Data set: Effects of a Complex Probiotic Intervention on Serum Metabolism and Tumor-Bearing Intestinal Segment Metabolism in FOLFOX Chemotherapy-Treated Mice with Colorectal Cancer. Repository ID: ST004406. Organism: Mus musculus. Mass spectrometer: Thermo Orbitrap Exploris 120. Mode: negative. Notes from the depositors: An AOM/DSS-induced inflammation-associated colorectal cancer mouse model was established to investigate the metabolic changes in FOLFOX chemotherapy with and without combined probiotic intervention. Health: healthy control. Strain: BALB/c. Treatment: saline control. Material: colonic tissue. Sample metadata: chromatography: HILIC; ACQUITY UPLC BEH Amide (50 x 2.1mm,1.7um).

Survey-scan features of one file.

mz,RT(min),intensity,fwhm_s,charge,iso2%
449.242,1.04,1.8e5,3,-,-
317.017,1.04,1.7e5,3,-,-
238.048,1.05,1.4e6,4,1,32
209.948,1.05,1.3e6,5,-,-
135.920,1.05,9.6e5,4,-,-
121.943,1.05,7.9e5,3,-,-
223.996,1.05,7.8e5,5,-,-
137.917,1.05,4.0e5,4,-,-
195.944,1.05,3.3e5,4,-,-
180.934,1.05,2.9e5,3,-,-
168.033,1.05,2.6e5,5,-,-
118.969,1.05,2.4e5,4,-,-
134.047,1.05,2.3e5,3,-,-
259.021,1.05,1.8e5,5,-,-
137.891,1.05,1.8e5,5,-,-
211.918,1.05,1.6e5,3,-,-
126.987,1.05,1.5e5,5,-,-
340.079,1.06,8.4e5,5,-,-
236.092,1.06,5.5e5,4,-,-
182.929,1.06,5.3e5,4,-,-
409.090,1.06,4.1e5,4,-,-
454.279,1.06,3.7e5,3,-,-
168.857,1.06,2.9e5,3,-,-
501.193,1.06,2.5e5,4,-,-
228.977,1.06,2.4e5,7,-,-
342.076,1.06,2.3e5,6,-,-
150.886,1.06,2.3e5,3,-,-
171.888,1.06,2.3e5,3,-,-
490.328,1.06,2.1e5,9,-,-
153.868,1.06,2.1e5,43,-,-
182.949,1.06,2.1e5,3,-,-
166.860,1.06,2.1e5,3,-,-
293.053,1.06,2.0e5,4,-,-
152.883,1.06,2.0e5,3,-,-
723.514,1.06,1.8e5,8,-,-
387.192,1.06,1.7e5,4,-,-
321.093,1.06,1.7e5,4,-,-
485.090,1.06,1.7e5,5,-,-
180.016,1.06,1.7e5,14,-,-
792.530,1.06,1.7e5,5,-,-
464.313,1.07,5.3e5,5,-,-
413.244,1.07,3.2e5,4,-,-
844.558,1.07,2.8e5,5,1,-
816.529,1.07,2.6e5,7,-,-
794.543,1.07,2.2e5,7,-,-
737.533,1.07,2.0e5,4,-,-
747.514,1.07,1.5e5,11,-,-
303.081,1.08,4.1e5,5,-,-
146.866,1.08,2.9e5,6,-,-
144.869,1.08,2.4e5,6,-,-
433.071,1.08,1.8e5,3,-,-
465.098,1.10,1.9e5,5,-,-
818.533,1.10,1.7e5,3,-,-
523.106,1.11,5.6e5,5,-,-
328.077,1.11,4.2e5,7,-,-
152.035,1.11,4.0e5,10,-,-
201.059,1.11,1.9e5,9,-,-
301.981,1.11,1.8e5,5,-,-
195.975,1.12,7.4e5,8,-,-
281.014,1.12,6.6e5,11,-,-
836.006,1.12,6.1e5,14,-,-
1051.014,1.12,5.3e5,6,-,-
193.978,1.12,5.2e5,7,-,-
197.972,1.12,3.3e5,7,-,-
355.983,1.12,3.3e5,3,-,-
87.972,1.12,3.2e5,14,-,-
244.058,1.12,3.0e5,3,-,-
622.996,1.12,2.3e5,3,-,-
525.104,1.12,2.2e5,4,-,-
841.998,1.12,2.1e5,5,-,-
1051.515,1.12,1.8e5,3,-,-
409.984,1.12,1.8e5,3,-,-
834.010,1.12,1.8e5,12,-,-
97.965,1.12,1.8e5,6,-,-
871.342,1.12,1.7e5,7,-,-
303.978,1.12,1.6e5,4,-,-
354.985,1.12,1.6e5,4,-,-
624.991,1.12,1.6e5,5,-,-
917.507,1.12,1.5e5,5,1,-
488.491,1.12,1.5e5,5,-,-
1052.012,1.13,6.5e5,13,1,65
838.669,1.13,4.0e5,13,3,-
979.345,1.13,3.7e5,13,-,-
785.001,1.13,3.6e5,13,1,-
783.003,1.13,3.5e5,5,-,-
942.011,1.13,3.2e5,6,-,-
1049.017,1.13,2.9e5,6,3,-
874.671,1.13,2.4e5,6,-,-
873.340,1.13,2.4e5,13,-,-
144.969,1.13,2.3e5,15,-,-
1048.020,1.13,2.3e5,9,-,-
944.677,1.13,2.2e5,11,-,-
462.987,1.13,2.2e5,5,-,-
515.989,1.13,2.2e5,5,-,-
621.997,1.13,2.1e5,5,-,-
997.014,1.13,2.0e5,5,1,97
281.002,1.13,1.9e5,7,-,-
840.997,1.13,1.9e5,5,-,-
356.981,1.13,1.9e5,5,-,-
329.482,1.13,1.8e5,6,-,-
927.010,1.13,1.8e5,13,-,-
248.978,1.13,1.6e5,5,-,-
695.329,1.14,4.5e5,8,-,-
694.664,1.14,4.2e5,7,-,-
279.075,1.14,3.3e5,9,-,-
978.680,1.14,2.9e5,5,-,-
872.673,1.14,2.4e5,13,-,-
874.004,1.14,2.4e5,13,-,-
925.014,1.14,1.8e5,6,-,-
925.679,1.14,1.6e5,6,-,-
697.994,1.14,1.5e5,5,-,-
876.002,1.14,1.5e5,5,-,-
140.975,1.15,5.8e5,15,-,-
1050.014,1.15,5.6e5,7,-,-
944.009,1.15,5.6e5,13,2,-
837.005,1.15,4.9e5,7,3,-
946.006,1.15,4.5e5,13,-,-
695.996,1.15,3.9e5,13,-,-
89.969,1.15,2.3e5,14,-,-
835.341,1.15,2.2e5,13,-,-
499.654,1.15,2.0e5,12,-,-
730.001,1.15,2.0e5,4,-,-
945.343,1.15,1.9e5,5,-,-
782.005,1.15,1.9e5,5,3,-
800.672,1.15,1.8e5,3,-,-
623.993,1.15,1.8e5,7,-,-
875.337,1.15,1.6e5,12,-,-
834.675,1.15,1.6e5,12,-,-
948.004,1.15,1.5e5,4,-,-
838.003,1.16,8.3e5,7,-,-
839.999,1.16,5.4e5,5,-,-
980.676,1.16,4.3e5,12,-,-
1052.679,1.16,4.1e5,13,1,42
693.332,1.16,3.0e5,12,-,-
1079.016,1.16,2.1e5,6,-,-
872.008,1.16,2.0e5,12,-,-
928.338,1.16,1.9e5,6,-,-
977.349,1.16,1.7e5,11,-,-
697.328,1.16,1.7e5,13,-,-
517.987,1.16,1.5e5,5,-,-
980.011,1.17,4.5e5,13,-,-
1035.013,1.17,2.0e5,13,-,-
498.323,1.17,1.9e5,5,-,-
785.666,1.17,1.8e5,6,-,-
1017.345,1.18,3.5e5,13,-,-
835.008,1.18,2.1e5,8,-,-
890.008,1.18,2.0e5,7,1,-
1018.678,1.18,2.0e5,4,-,-
802.671,1.18,1.8e5,5,-,-
124.991,1.20,2.0e6,5,-,-
200.056,1.20,1.7e6,10,-,-
369.060,1.20,9.6e5,4,-,-
279.011,1.20,8.2e5,12,-,-
110.024,1.20,5.2e5,10,-,-
945.507,1.20,4.3e5,11,-,-
303.137,1.20,3.2e5,4,-,-
942.514,1.20,2.0e5,11,-,-
1013.263,1.20,1.9e5,9,-,-
784.003,1.20,1.9e5,13,3,-
422.219,1.20,1.6e5,7,-,-
943.346,1.20,1.6e5,7,-,-
153.030,1.20,1.5e5,10,-,-
410.086,1.21,1.7e6,5,1,-
241.011,1.21,1.3e6,12,1,31
340.079,1.21,1.0e6,7,-,-
379.099,1.21,5.5e5,4,-,-
228.977,1.21,3.5e5,11,-,-
532.260,1.21,3.0e5,6,-,-
382.054,1.21,3.0e5,4,-,-
175.013,1.21,2.7e5,7,-,-
240.019,1.21,2.5e5,8,-,-
1033.016,1.21,2.4e5,13,-,-
320.063,1.21,2.2e5,7,-,-
192.022,1.21,2.1e5,9,-,-
1013.350,1.21,1.9e5,11,-,-
1055.344,1.21,1.8e5,12,-,-
132.886,1.21,1.7e5,10,-,-
245.077,1.21,1.7e5,3,-,-
270.074,1.21,1.6e5,10,-,-
284.892,1.21,1.5e5,3,-,-
223.996,1.22,1.9e6,7,-,-
92.025,1.22,1.2e6,7,-,-
172.004,1.22,1.1e6,6,-,-
85.029,1.22,8.9e5,12,-,-
208.001,1.22,8.6e5,43,1,29
124.971,1.22,6.2e5,7,-,-
192.989,1.22,5.3e5,6,-,-
83.013,1.22,4.9e5,11,-,-
103.003,1.22,4.6e5,11,-,-
302.897,1.22,4.0e5,5,-,-
527.322,1.22,3.9e5,5,-,-
342.076,1.22,3.4e5,6,-,-
229.008,1.22,2.9e5,9,-,-
174.001,1.22,2.9e5,7,-,-
198.017,1.22,2.7e5,27,-,-
1014.685,1.22,2.6e5,11,-,-
228.980,1.22,2.4e5,11,-,-
692.668,1.22,2.1e5,13,-,-
1020.266,1.22,2.1e5,3,-,-
199.001,1.22,2.1e5,12,-,-
